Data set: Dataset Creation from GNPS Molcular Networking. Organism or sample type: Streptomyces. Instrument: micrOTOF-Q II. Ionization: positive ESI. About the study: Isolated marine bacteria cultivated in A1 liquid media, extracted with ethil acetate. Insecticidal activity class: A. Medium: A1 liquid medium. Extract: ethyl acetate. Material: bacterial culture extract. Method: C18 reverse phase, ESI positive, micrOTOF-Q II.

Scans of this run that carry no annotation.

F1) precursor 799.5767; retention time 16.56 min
782.4117[290],
781.3994[511],
750.4085[280],
749.3844[564],
732.3628[159],
609.2430[155],
470.2198[149],
394.2815[186],
393.2452[270],
392.2097[188],
374.2891[196],
373.2740[999],
356.2543[396],
355.2593[870]

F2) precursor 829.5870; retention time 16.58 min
817.5802[244],
815.5672[67],
426.3205[403],
425.3067[156],
424.3056[999],
421.2956[52],
373.2726[274],
372.2586[94],
371.2575[652],
356.2655[38],
355.2631[604],
354.2499[38],
353.2462[198],
335.2375[66]

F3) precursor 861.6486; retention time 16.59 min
826.6167[250],
455.3517[329],
454.3517[881],
418.3362[647],
417.3363[541],
400.3288[812],
399.3221[587],
383.3132[261],
382.3169[999],
381.3140[835],
373.2716[221],
364.3065[360],
363.3007[390],
355.2623[470]

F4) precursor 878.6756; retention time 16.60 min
863.6445[529],
862.6382[655],
471.3814[606],
470.3787[259],
457.3318[999],
439.3154[261],
418.3372[361],
417.3297[229],
400.3336[255],
382.3152[460],
381.3114[537],
364.3027[259],
356.2671[350],
355.2648[284]

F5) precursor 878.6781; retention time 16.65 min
863.6531[282],
862.6426[397],
471.3824[341],
470.3836[377],
457.3329[999],
439.3237[401],
427.3252[159],
421.3083[164],
399.3235[233],
382.3203[432],
381.3094[280],
364.3068[265],
356.2648[176],
355.2621[277]

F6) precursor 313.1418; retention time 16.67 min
313.1436[347],
290.1049[975],
279.1597[335],
156.0380[810],
131.0898[871],
119.0848[426],
117.0669[463],
115.0510[688],
107.0875[432],
105.0645[969],
97.0261[652],
95.0497[999],
93.0701[463],
91.0493[896]

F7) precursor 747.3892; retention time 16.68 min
747.3820[999],
745.4500[155],
715.3864[270],
714.3917[300],
713.3762[588],
695.3715[184],
373.2561[216],
356.2691[214],
355.2526[369],
339.1873[152],
322.1615[196],
321.1180[161],
109.0997[429],
95.0804[433]

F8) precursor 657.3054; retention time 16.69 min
655.2554[599],
640.3605[500],
621.3017[483],
584.4304[516],
520.2664[616],
430.2940[766],
427.1660[533],
374.2714[558],
373.2639[999],
361.1912[466],
356.2718[782],
355.2703[483],
324.1221[500],
268.0855[674]

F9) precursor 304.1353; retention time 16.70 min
302.1321[999],
288.2689[470],
288.1485[614],
284.3011[686],
279.1138[614],
274.1086[578],
256.1519[541],
184.0726[590],
147.0766[686],
120.0492[470],
105.0633[530],
103.0568[505],
100.1144[541],
96.0853[470]

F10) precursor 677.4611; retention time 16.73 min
675.3219[110],
531.3823[88],
470.2905[111],
426.3203[337],
407.2071[100],
374.2828[131],
373.2693[999],
357.2684[133],
356.2668[110],
355.2643[673],
337.2629[146],
300.1795[99],
109.0987[168],
93.0643[99]

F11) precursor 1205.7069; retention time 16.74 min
820.4092[127],
819.3990[348],
803.4058[194],
799.4326[125],
798.4214[465],
797.4173[999],
781.4150[110],
780.4124[391],
779.4066[623],
761.3966[217],
747.3790[330],
444.2646[115],
434.1838[105],
322.1583[131]

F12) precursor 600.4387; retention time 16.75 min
584.2311[371],
583.3923[999],
581.2070[354],
547.3581[388],
482.3449[303],
357.1301[496],
356.2621[651],
346.1151[417],
328.2253[468],
321.0803[314],
301.1071[519],
285.0901[451],
176.0679[325],
97.0651[308]

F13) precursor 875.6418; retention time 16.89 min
472.3056[999],
468.3435[300],
467.3498[217],
452.3204[356],
451.3274[782],
450.3252[396],
433.3079[200],
432.3169[163],
429.2631[733],
416.3033[245],
415.3087[315],
414.2995[386],
373.2781[122],
339.2620[102]

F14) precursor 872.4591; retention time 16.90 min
610.4167[104],
609.4087[381],
591.3885[90],
468.3518[75],
467.3444[309],
451.3248[279],
450.3189[999],
432.3083[356],
426.3199[61],
415.2998[142],
414.2979[753],
371.2555[53],
355.2610[112],
339.2641[142]

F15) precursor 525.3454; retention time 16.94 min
490.3040[236],
472.3091[337],
448.3069[116],
430.2935[156],
413.2868[145],
412.2830[999],
353.2457[108],
338.2513[91],
337.2649[144],
297.1132[123],
283.0914[126],
279.0989[347],
265.0979[104],
136.0420[440]

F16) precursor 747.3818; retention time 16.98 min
747.3815[319],
745.3963[304],
716.3911[491],
715.3821[999],
714.3981[334],
713.3690[907],
533.3870[315],
428.2774[248],
419.2628[220],
339.1333[292],
284.0794[227],
272.2566[298],
109.1037[609],
95.0902[231]

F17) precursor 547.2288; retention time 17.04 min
547.2246[999],
531.2377[80],
527.2449[87],
494.3706[67],
487.2609[87],
411.3112[73],
410.2910[106],
408.1795[116],
402.2423[67],
357.2798[88],
351.1063[117],
319.0912[381],
120.0445[138],
105.0603[103]

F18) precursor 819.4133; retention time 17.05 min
803.5307[437],
654.3054[506],
653.3015[874],
652.2706[324],
651.2974[640],
550.2159[355],
525.2418[311],
516.2896[307],
514.2805[311],
482.2435[290],
431.2647[385],
416.2316[406],
355.2727[298],
355.0936[999]

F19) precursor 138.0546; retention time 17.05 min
127.8789[186],
122.6564[62],
120.0415[999],
85.5916[31],
47.8519[112]

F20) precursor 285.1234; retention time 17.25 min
269.1382[71],
161.0895[92],
151.0555[71],
150.0648[151],
132.0446[999],
121.0966[168],
117.0658[189],
110.9320[71],
109.1140[75],
106.0345[167],
105.0322[556],
104.0457[582],
93.0621[78],
91.0463[64]

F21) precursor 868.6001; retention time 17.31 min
451.3222[257],
450.3204[999],
433.3105[121],
432.3131[366],
421.2775[50],
420.2784[162],
419.2770[115],
415.3005[223],
414.3006[686],
402.2809[38],
340.2730[58],
339.2657[172],
321.2621[63],
301.0861[36]

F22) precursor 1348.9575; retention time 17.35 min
901.6394[219],
900.6372[634],
899.6332[999],
898.6216[274],
897.6179[360],
451.3246[295],
450.3206[770],
448.3069[99],
433.3138[224],
432.3106[646],
430.2947[131],
416.3044[64],
415.3036[355],
414.3000[976]

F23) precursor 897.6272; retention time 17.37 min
452.3258[91],
451.3225[443],
450.3199[999],
449.3097[42],
448.3039[46],
433.3116[105],
432.3100[266],
416.3053[57],
415.3019[306],
414.2992[692],
340.2709[55],
339.2674[165],
321.2557[67]

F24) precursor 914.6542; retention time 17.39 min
900.6348[214],
899.6287[327],
470.2853[500],
467.3459[95],
451.3226[326],
450.3192[939],
449.3098[142],
448.3066[104],
432.3066[209],
431.2982[137],
430.2927[114],
415.3044[351],
414.2989[999],
339.2679[156]

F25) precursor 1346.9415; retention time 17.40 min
900.6370[408],
899.6327[787],
898.6227[428],
897.6177[713],
895.6002[121],
451.3224[270],
450.3209[812],
448.3049[300],
433.3120[200],
432.3099[637],
431.2974[131],
430.2936[351],
415.3015[316],
414.2999[999]

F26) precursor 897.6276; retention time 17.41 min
452.3251[87],
451.3214[485],
450.3194[999],
449.3067[59],
448.3015[86],
433.3127[109],
432.3089[251],
430.2916[47],
416.3033[71],
415.3011[304],
414.2976[739],
340.2704[54],
339.2670[166],
321.2556[66]

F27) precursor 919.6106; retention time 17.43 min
475.3582[37],
474.3455[44],
473.3018[351],
472.3008[999],
471.2888[164],
470.2845[146],
454.2803[40]

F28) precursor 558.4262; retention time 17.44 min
543.3939[141],
542.3823[368],
541.3909[999],
430.3247[118],
425.3029[112],
417.1207[86],
412.2256[113],
368.2449[122],
367.2645[252],
349.2555[214],
347.2522[86],
309.2271[186],
291.2180[231],
117.0870[393]

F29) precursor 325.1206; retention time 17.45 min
308.1100[207],
307.1029[100],
291.0970[107],
290.0980[297],
289.1016[828],
271.0835[368],
193.9795[99],
150.0557[278],
133.0494[218],
132.0399[999],
130.0670[150],
115.0552[225],
105.0367[280],
103.0528[263]

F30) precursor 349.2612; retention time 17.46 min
347.1754[751],
333.0992[255],
331.1761[281],
315.1026[274],
312.1596[294],
301.1112[287],
289.1319[281],
282.1479[261],
273.2971[268],
126.0511[242],
120.0446[627],
119.0711[320],
105.0427[490],
103.0514[999]
